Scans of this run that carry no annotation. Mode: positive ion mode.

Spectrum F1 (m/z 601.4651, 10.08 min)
0-15%: [113.0594, 171.0625, 184.0965, 255.2323, 258.1395, 260.1659, 279.1123, 288.1998, 289.1985, 297.1222, 306.2478, 310.1145, 319.1412, 322.1654, 322.2276, 331.2105, 332.2243, 421.2607, 421.9273, 422.2639, 423.2596, 434.2879, 540.4016, 545.3833, 552.9323, 565.4885, 599.4755]
50-100%: [601.4664]

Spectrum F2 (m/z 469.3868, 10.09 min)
0-15%: [86.0972, 101.0980, 116.0530, 155.1041, 172.1148, 173.1174, 190.9096, 204.1823, 216.1029, 235.2441, 249.2808, 254.2456, 260.1755, 270.2695, 311.0955, 318.7435, 318.8465, 357.3466, 375.2000, 401.2635, 425.3405, 429.3341, 454.3673, 466.0851, 466.3470, 466.5246, 467.2016]
50-100%: [469.3856]

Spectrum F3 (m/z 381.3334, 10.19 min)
0-15%: [106.9733, 114.0909, 128.0334, 137.1401, 161.0749, 184.1743, 214.2508, 221.1522, 252.1510, 317.0062, 318.0441, 324.3327, 327.3033, 329.3313, 376.2358]
50-100%: [381.3305]

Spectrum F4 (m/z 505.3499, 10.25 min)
0-15%: [184.1071, 204.1764, 321.1328, 389.3351, 407.4953, 457.3580, 463.3095, 480.3594]
15-50%: [163.0033, 181.0851, 205.1918, 215.1395, 240.8845, 267.1507, 281.0998, 299.2537, 312.2991, 337.1585, 443.3063, 469.0335, 486.8294, 502.3021, 502.3787, 503.3898, 503.4478]
50-100%: [393.2241, 503.2813, 505.3465]

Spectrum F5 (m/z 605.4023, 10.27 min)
0-15%: [233.1970, 251.0916, 262.1434, 277.1675, 279.1994, 297.1988, 306.2404, 308.1497, 323.1646, 335.2665, 371.1557, 381.2782, 382.1587, 421.2598, 422.2564, 435.2973, 493.3953, 495.2717, 545.3840, 577.4445, 603.3620]
15-50%: [233.1292, 322.1667, 363.2615, 493.2773, 602.4552, 603.4101]
50-100%: [605.4006]

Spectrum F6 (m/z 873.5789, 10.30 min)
0-15%: [193.0934, 260.1712, 285.2155, 334.1797, 365.1248, 380.1865, 399.2473, 427.1689, 453.2340, 456.1376, 474.2867, 483.2365, 610.4818, 650.1395, 680.4595, 705.0895, 733.3600, 791.5759, 791.6870, 792.5745, 806.6622, 814.5576, 815.5717, 869.7418, 870.6072, 871.7186]
15-50%: [813.5583]
50-100%: [873.5777]

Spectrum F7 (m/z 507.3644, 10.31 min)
0-15%: [87.0997, 118.9143, 121.0743, 150.0309, 176.0852, 177.1102, 181.1249, 184.0663, 201.1141, 223.9664, 244.1190, 257.1375, 281.0411, 283.1145, 393.2267, 394.2213, 396.2421, 399.0633, 400.2333, 418.3730, 491.5462, 492.5163, 504.2833, 504.3261, 504.3736]
15-50%: [395.2397, 505.3412]
50-100%: [507.3633]

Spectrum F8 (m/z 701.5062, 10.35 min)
0-15%: [97.0437, 97.0672, 101.1358, 117.0873, 118.0832, 123.1106, 137.1075, 149.1339, 221.0813, 223.0958, 225.0793, 233.1475, 262.1411, 269.0970, 293.1668, 295.0965, 314.2127, 330.2012, 333.2049, 495.4106, 593.3348, 645.4528]
15-50%: [267.0875, 360.1811, 698.4353, 698.9570, 699.4695]
50-100%: [701.5027]

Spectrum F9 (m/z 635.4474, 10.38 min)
0-15%: [108.0555, 111.0789, 123.1194, 133.0849, 191.1538, 196.1080, 196.1672, 283.2768, 364.2142, 394.4349, 405.4589, 410.1717, 411.1983, 412.2520, 457.0218, 503.2993, 522.2601, 522.3106, 524.3241, 563.4330, 584.3048, 632.4838, 632.8206]
15-50%: [521.3017, 523.3239, 632.4379]
50-100%: [633.4329, 635.4481]

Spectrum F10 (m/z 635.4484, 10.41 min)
0-15%: [133.0873, 149.0247, 197.0753, 283.2671, 288.1612, 342.2335, 347.1902, 358.2523, 363.1691, 364.1739, 381.1800, 409.1817, 411.1967, 419.2275, 467.2057, 475.3018, 501.2954, 503.3002, 521.3126, 522.3079, 524.3257, 525.3289, 610.8021, 632.4451, 633.5563]
15-50%: [523.3218]
50-100%: [633.4320, 635.4481]

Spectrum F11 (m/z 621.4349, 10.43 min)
0-15%: [120.0855, 141.0932, 149.1000, 193.0854, 197.0780, 218.1325, 232.1319, 232.7380, 251.1514, 260.1684, 284.8165, 292.1920, 311.2937, 320.1536, 420.3111, 462.3110, 464.3435, 517.0080, 558.3917, 573.3680, 618.1245, 618.4128, 618.4719, 618.9736, 619.1219]
15-50%: [619.3707, 619.4186]
50-100%: [621.4337]

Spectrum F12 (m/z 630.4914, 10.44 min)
15-50%: [115.1103, 129.0614, 133.1033, 140.0679, 148.0894, 177.0590, 177.0880, 193.0524, 193.1185, 195.0642, 223.0621, 239.0514, 265.1301, 390.1736, 409.1878, 415.2443, 503.2930, 520.3147, 522.3509, 542.2832, 559.3238, 574.4478, 627.5292, 628.4125, 628.5251, 630.4921]
50-100%: [241.0698, 521.3053]

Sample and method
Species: Pseudomonas aeruginosa
Instrument: maXis
Preparation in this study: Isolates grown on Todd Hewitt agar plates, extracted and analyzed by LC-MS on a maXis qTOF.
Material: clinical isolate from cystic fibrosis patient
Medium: Todd Hewitt agar
Data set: CF Strains Todd Hewitt Agar
Accession: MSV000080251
